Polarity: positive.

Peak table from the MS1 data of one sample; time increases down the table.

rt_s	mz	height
1013	555.524	2.9e1
1013	215.116	2.8e1
1013	304.957	2.7e1
1013	129.988	2.6e1
1013	571.448	2.2e1
1013	648.587	8.0e1
1013	652.601	6.6e1
1013	690.623	5.4e1
1013	688.612	5.3e1
1013	591.512	5.3e1
1013	391.260	5.1e1
1013	609.551	5.0e1
1013	553.501	4.0e1
1013	567.530	3.6e1
1013	747.670	2.5e1
1013	711.605	1.9e1
1014	582.555	6.2e1
1014	226.945	5.5e1
1014	631.536	5.3e1
1014	675.589	3.8e1
1014	549.474	3.0e1
1014	401.918	2.0e1
1014	494.433	1.9e1
1014	587.479	3.2e1
1014	512.480	2.9e1
1014	611.576	2.9e1
1014	738.614	2.2e1
1014	506.427	2.1e1
1014	665.493	1.8e1
1014	754.646	1.5e1
1014	147.929	1.5e1
1015	552.508	6.2e1
1015	716.634	3.7e1
1015	597.575	3.4e1
1015	615.511	3.3e1
1015	522.454	3.1e1
1015	527.500	2.1e1
1015	618.543	7.8e1
1015	596.559	7.0e1
1015	650.597	6.7e1
1015	590.523	6.7e1
1015	662.592	5.8e1
1015	554.514	5.5e1
1015	540.500	4.6e1
1015	603.508	4.5e1
1015	635.581	4.1e1
1015	706.656	3.5e1
1015	659.564	3.5e1
1015	534.449	3.5e1
1015	726.622	3.3e1
1015	217.107	1.9e1
1015	497.455	1.7e1
1015	511.456	1.6e1
1016	610.576	6.6e1
1016	414.251	4.7e1
1016	605.517	4.6e1
1016	581.528	4.4e1
1016	273.157	4.4e1
1016	641.542	3.1e1
1016	613.489	2.6e1
1016	625.591	2.6e1
1016	535.469	2.3e1
1016	513.480	2.2e1
1016	443.307	1.8e1
1016	668.662	1.5e1
1016	674.589	5.7e1
1016	609.567	4.6e1
1016	441.274	4.0e1
1016	563.488	3.7e1
1016	668.548	2.9e1
1016	508.451	2.9e1
1016	537.477	2.8e1
1016	111.021	1.5e1
1017	564.501	7.9e1
1017	614.494	5.0e1
1017	647.569	4.2e1
1017	628.530	4.0e1
1017	548.479	3.5e1
1017	558.456	3.0e1
1017	217.097	1.6e1
1017	608.551	7.4e1
1017	586.486	3.1e1
1018	572.461	2.8e1
1018	617.521	3.8e1
1018	612.560	2.2e1
1019	146.979	2.7e1
1019	249.162	4.3e1
1019	647.411	1.8e1
1019	184.169	1.7e1
1019	786.602	1.4e1
1020	374.282	8.1e1
1020	193.156	5.8e1
1020	254.238	5.4e1
1020	282.264	3.9e1
1020	209.150	2.9e1
1020	703.509	1.6e1
1020	959.479	7.2e1
1020	408.296	5.3e1
1020	175.147	4.8e1
1020	221.168	3.4e1
1020	248.152	2.9e1
1020	375.290	2.5e1
1020	336.309	2.2e1
1021	821.478	2.5e1
1021	543.412	2.1e1
1021	515.312	1.6e1
1021	792.516	4.1e1
1021	779.422	3.0e1
1021	793.539	2.7e1
1022	487.334	3.3e1
1022	734.680	2.5e1
1022	662.601	8.1e1
1022	602.514	7.6e1
1022	595.541	6.4e1
1022	652.620	6.1e1
1022	649.585	5.8e1
1022	680.629	4.9e1
1022	642.538	4.7e1
1022	512.478	3.5e1
1022	687.583	3.0e1
1022	605.866	1.4e1
1023	674.597	6.6e1
1023	536.478	6.5e1
1023	617.513	5.9e1
1023	524.484	5.8e1
1023	586.483	4.2e1
1023	102.096	2.6e1
1023	571.437	2.2e1
1023	186.144	1.7e1
1023	576.493	6.8e1
1023	635.573	6.5e1
1023	656.538	4.6e1
1023	700.613	4.4e1
1023	546.460	3.9e1
1023	551.483	3.7e1
1023	655.539	3.5e1
1023	556.539	3.5e1
1023	496.443	2.9e1
1023	558.464	2.8e1
1023	511.463	2.6e1
1023	748.703	2.1e1
1023	492.422	1.9e1
1024	607.536	7.1e1
1024	621.554	6.4e1
1024	688.616	6.1e1
1024	522.463	5.1e1
1024	563.490	4.9e1
1024	716.637	4.9e1
1024	671.563	3.8e1
1024	744.675	3.5e1
1024	430.892	3.3e1
1024	520.435	3.3e1
1024	559.449	2.7e1
1024	626.504	2.6e1
1024	494.431	2.5e1
1024	509.446	2.2e1
1024	528.509	2.1e1
1024	762.740	1.9e1
1024	646.572	8.1e1
1024	554.526	6.9e1
1024	144.984	5.6e1
1024	706.650	4.8e1
1024	589.503	4.5e1
1024	539.493	3.8e1
1024	182.186	3.7e1
1024	555.518	3.2e1
1024	362.910	3.1e1
1024	525.480	2.9e1
1025	630.538	8.0e1
1025	565.491	5.4e1
1025	547.447	3.7e1
1025	598.587	3.7e1
1025	583.550	3.6e1
1025	535.458	3.0e1
1025	391.262	2.6e1
1025	1103.631	2.4e1
1025	464.367	2.0e1
1025	566.850	1.8e1
1026	637.596	6.0e1
1026	443.292	4.7e1
1026	1103.649	3.9e1
1026	545.428	3.2e1
1026	531.339	2.9e1
1026	727.608	2.9e1
1026	484.451	2.8e1
1026	466.400	2.2e1
1026	391.267	2.1e1
1026	747.469	7.7e1
1026	743.445	7.1e1
1026	726.617	2.6e1
1026	585.471	2.3e1
1026	530.800	1.6e1
1027	664.615	8.1e1
1027	552.500	7.9e1
1027	605.530	6.7e1
1027	690.619	6.5e1
1027	759.586	1.4e1
1027	568.533	7.4e1
1027	668.553	4.4e1
1027	613.507	3.9e1
1027	689.100	2.5e1
1027	695.656	2.4e1
1027	103.960	2.0e1
1027	497.450	1.9e1
1028	609.554	7.0e1
1028	550.489	6.4e1
1028	512.478	4.1e1
1028	575.483	3.6e1
1028	641.511	3.4e1
1028	717.624	3.0e1
1028	575.365	2.7e1
1028	556.440	2.0e1
1028	634.818	1.9e1
1028	560.474	5.3e1
1028	586.488	4.5e1
1028	744.653	4.1e1
1028	570.548	3.8e1
1028	362.904	3.5e1
1028	584.568	3.3e1
1028	699.571	2.3e1
1028	761.707	1.8e1
1029	548.477	6.2e1
1029	631.548	5.2e1
1029	600.497	5.0e1
1029	689.595	4.9e1
1029	718.653	4.3e1
1029	539.502	3.8e1
1029	523.460	2.8e1
1029	515.319	2.1e1
1029	684.584	5.2e1
1029	567.514	5.2e1
1029	273.157	4.8e1
1029	651.599	4.6e1
1029	521.444	3.1e1
1029	736.627	2.3e1
1029	742.634	2.3e1
1029	454.406	2.0e1
1030	550.494	8.2e1
1030	616.517	6.6e1
1030	420.291	5.7e1
1030	549.469	4.7e1
1030	496.453	3.7e1
1030	684.152	3.7e1
1030	528.511	2.8e1
1030	511.454	2.3e1
1030	513.477	2.0e1
1030	621.551	6.0e1
1030	430.884	4.7e1
1030	510.462	4.6e1
1030	561.461	4.3e1
1030	102.134	3.9e1
1030	698.582	3.8e1
1030	547.455	3.3e1
1030	182.191	3.2e1
1030	484.443	2.9e1
1030	542.520	2.6e1
1030	331.194	1.6e1
1031	579.520	5.9e1
1031	546.453	4.5e1
1031	215.115	3.1e1
1031	146.985	3.0e1
1031	304.960	2.8e1
1031	589.491	6.7e1
1031	633.559	5.9e1
1031	659.567	5.2e1
1031	734.685	4.4e1
1032	536.473	7.1e1
1032	680.602	6.0e1
1032	522.466	5.9e1
1032	730.638	4.6e1
1032	703.617	4.1e1
1032	469.898	3.2e1
1032	766.651	2.2e1
1032	326.863	1.8e1
1032	861.586	1.6e1
1033	430.879	5.2e1
1033	698.599	4.7e1
1033	611.581	4.3e1
1033	701.604	3.8e1
1033	570.554	3.6e1
1033	750.681	2.8e1
1033	102.098	2.6e1
1033	593.529	7.5e1
1033	658.565	7.5e1
1033	550.486	7.4e1
1033	591.516	7.1e1
1033	628.529	5.5e1
1033	362.911	4.2e1
1033	558.463	3.5e1
1033	709.626	3.2e1
1033	530.806	2.5e1
1033	727.623	1.7e1
1034	554.517	7.8e1
1034	442.271	6.7e1
1034	656.562	6.0e1
1034	716.628	5.5e1
1034	686.596	5.4e1
1034	600.489	5.1e1
1034	530.410	2.2e1
1034	540.505	6.1e1
1034	615.509	4.8e1
1034	626.516	4.8e1
1034	569.542	3.9e1
1034	549.474	3.8e1
1034	217.101	1.5e1
1035	688.612	6.8e1
1035	617.522	6.5e1
1035	563.484	5.5e1
1035	700.609	5.1e1
1035	696.603	4.2e1
1035	575.357	2.9e1
1035	146.979	2.8e1
1035	545.439	2.3e1
1035	492.420	2.2e1
1035	602.517	7.6e1
1035	562.486	7.5e1
1035	430.885	5.7e1
1035	526.497	5.6e1
1035	661.586	5.5e1
1035	657.545	4.9e1
1035	575.482	4.7e1
1035	443.300	4.4e1
1035	758.663	2.8e1
1036	649.582	7.2e1
1036	510.467	5.1e1
1036	641.537	4.4e1
1036	129.992	3.8e1
1036	339.323	3.0e1
1036	713.606	2.4e1
1036	497.444	2.0e1
1036	556.418	1.5e1
1036	684.578	4.7e1
1036	229.132	3.6e1
1036	687.603	3.6e1
1037	690.612	7.6e1
1037	588.495	6.3e1
1037	534.467	3.8e1
1037	707.638	3.0e1
1037	566.846	2.7e1
1037	635.568	6.6e1
1037	663.595	6.4e1
1037	551.492	5.3e1
1037	362.901	4.3e1
1037	182.187	3.6e1
1037	575.375	3.1e1
1038	616.523	7.7e1
1038	631.539	6.3e1
1038	565.507	6.1e1
1038	718.627	4.8e1
1038	553.504	4.7e1
1038	535.454	3.9e1
1038	703.627	3.3e1
1038	547.447	2.8e1
1038	750.464	2.7e1
1038	773.730	2.4e1
1038	597.451	2.3e1
1038	581.534	6.2e1
1038	401.916	3.2e1
1038	455.282	2.4e1
1038	762.732	2.1e1
1039	129.989	4.7e1
1039	686.596	4.0e1
1039	558.459	3.1e1
1039	102.093	2.4e1
1039	517.409	2.3e1
1039	197.972	2.0e1
1039	391.265	1.9e1
1039	729.627	1.8e1
1039	595.542	7.9e1
1039	642.538	5.8e1
1039	508.451	4.1e1
1040	687.473	2.8e1
1040	760.680	2.7e1
1040	528.504	2.5e1
1040	530.435	2.0e1
1040	513.472	1.8e1
1040	619.544	6.9e1
1040	656.555	5.7e1
1040	532.443	4.6e1
1040	569.537	3.9e1
1040	556.532	3.7e1
1040	703.643	2.9e1
1040	504.417	1.8e1
1041	688.600	7.6e1
1041	579.513	6.4e1
1041	581.526	6.0e1
1041	629.520	4.8e1
1041	496.446	3.9e1
1041	469.895	3.9e1
1041	478.386	2.1e1
1041	811.603	2.0e1
1041	607.545	7.9e1
1041	649.562	5.6e1
1041	577.498	5.5e1
1041	546.457	4.4e1
1041	573.465	4.0e1
1041	657.553	3.9e1
1041	572.467	3.7e1
1041	186.143	2.0e1
1042	605.529	7.1e1
